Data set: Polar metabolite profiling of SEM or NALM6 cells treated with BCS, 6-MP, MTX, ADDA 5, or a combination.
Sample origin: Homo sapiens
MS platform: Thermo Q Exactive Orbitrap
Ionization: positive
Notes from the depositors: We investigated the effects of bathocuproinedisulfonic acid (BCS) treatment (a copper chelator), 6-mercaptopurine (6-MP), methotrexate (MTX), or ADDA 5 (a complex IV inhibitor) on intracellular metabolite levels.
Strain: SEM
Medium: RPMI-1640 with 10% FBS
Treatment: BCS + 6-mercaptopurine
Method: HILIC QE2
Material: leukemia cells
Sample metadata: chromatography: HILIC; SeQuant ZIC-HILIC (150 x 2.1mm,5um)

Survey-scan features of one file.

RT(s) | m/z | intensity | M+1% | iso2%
379 | 213.087 | 3.7e5 | - | -
379 | 275.124 | 3.6e5 | - | -
379 | 445.108 | 3.5e5 | - | -
379 | 130.159 | 2.1e5 | - | -
379 | 185.165 | 2.1e5 | - | -
379 | 283.092 | 1.9e5 | - | -
379 | 157.109 | 1.8e5 | - | -
379 | 336.023 | 1.7e5 | - | -
379 | 253.104 | 1.7e5 | - | -
379 | 420.957 | 1.3e5 | - | -
382 | 217.046 | 7.4e5 | - | -
382 | 256.056 | 7.3e5 | - | -
382 | 72.068 | 4.1e5 | - | -
382 | 428.084 | 2.3e5 | - | -
382 | 294.082 | 2.0e5 | - | -
382 | 274.067 | 1.8e5 | - | -
382 | 286.103 | 1.6e5 | - | -
382 | 135.055 | 1.5e5 | - | -
383 | 126.094 | 3.0e5 | - | -
385 | 109.063 | 9.4e5 | - | -
385 | 103.058 | 9.1e5 | - | -
385 | 172.067 | 1.6e5 | - | -
386 | 460.042 | 4.1e5 | - | -
386 | 96.056 | 3.9e5 | - | -
386 | 419.964 | 3.1e5 | - | -
386 | 144.113 | 2.9e5 | - | -
386 | 98.075 | 2.7e5 | - | -
386 | 80.050 | 2.1e5 | - | -
386 | 211.119 | 1.7e5 | - | -
388 | 181.108 | 9.0e5 | - | -
388 | 84.044 | 8.0e5 | - | -
388 | 138.076 | 4.9e5 | - | -
388 | 183.124 | 4.8e5 | - | -
388 | 194.104 | 4.6e5 | - | -
388 | 206.104 | 4.2e5 | - | -
388 | 180.124 | 3.8e5 | - | -
388 | 114.103 | 3.5e5 | - | -
388 | 179.129 | 3.1e5 | - | -
388 | 130.050 | 3.1e5 | - | -
388 | 222.135 | 3.0e5 | - | -
388 | 224.114 | 1.9e5 | - | -
388 | 135.081 | 1.7e5 | - | -
388 | 166.117 | 1.5e5 | - | -
388 | 259.130 | 1.5e5 | - | -
388 | 212.114 | 1.3e5 | - | -
388 | 252.109 | 1.3e5 | - | -
389 | 238.130 | 1.8e5 | - | -
389 | 493.120 | 1.3e5 | - | -
391 | 233.077 | 2.3e5 | - | -
391 | 184.006 | 1.3e5 | - | -
392 | 76.039 | 1.4e6 | - | -
392 | 87.055 | 1.2e6 | - | -
392 | 115.087 | 1.1e6 | - | -
392 | 155.093 | 1.1e6 | - | -
392 | 117.066 | 1.0e6 | - | -
392 | 115.050 | 9.9e5 | - | -
392 | 123.055 | 9.6e5 | - | -
392 | 100.087 | 8.6e5 | - | -
392 | 169.108 | 7.0e5 | - | -
392 | 130.098 | 6.9e5 | - | -
392 | 158.093 | 6.8e5 | - | -
392 | 144.077 | 5.7e5 | - | -
392 | 184.108 | 5.2e5 | - | -
392 | 182.093 | 4.0e5 | - | -
392 | 317.097 | 3.8e5 | - | -
392 | 195.088 | 3.7e5 | - | -
392 | 152.118 | 3.3e5 | - | -
392 | 272.087 | 2.4e5 | - | -
392 | 156.113 | 2.3e5 | - | -
392 | 410.073 | 2.2e5 | - | -
392 | 186.087 | 2.1e5 | - | -
392 | 171.124 | 2.0e5 | - | -
392 | 181.072 | 1.8e5 | - | -
392 | 207.088 | 1.8e5 | - | -
392 | 223.119 | 1.7e5 | - | -
392 | 71.060 | 1.7e5 | - | -
392 | 168.066 | 1.6e5 | - | -
392 | 194.093 | 1.5e5 | - | -
392 | 295.049 | 1.5e5 | - | -
392 | 180.113 | 1.4e5 | - | -
392 | 211.054 | 1.3e5 | - | -
392 | 70.065 | 1.3e5 | - | -
392 | 203.093 | 1.3e5 | - | -
394 | 232.081 | 1.5e6 | 9 | -
394 | 119.082 | 1.5e6 | - | -
394 | 103.087 | 1.4e6 | - | -
394 | 214.071 | 1.2e6 | - | -
394 | 143.082 | 7.0e5 | - | -
394 | 262.092 | 7.0e5 | - | -
394 | 171.113 | 6.7e5 | - | -
394 | 189.087 | 4.6e5 | - | -
394 | 212.055 | 3.8e5 | - | -
394 | 561.074 | 3.7e5 | - | -
394 | 836.914 | 3.5e5 | - | -
394 | 145.097 | 3.0e5 | - | -
394 | 215.066 | 3.0e5 | - | -
394 | 416.101 | 2.8e5 | - | -
394 | 112.039 | 2.6e5 | - | -
394 | 438.124 | 2.6e5 | - | -
394 | 187.071 | 2.3e5 | - | -
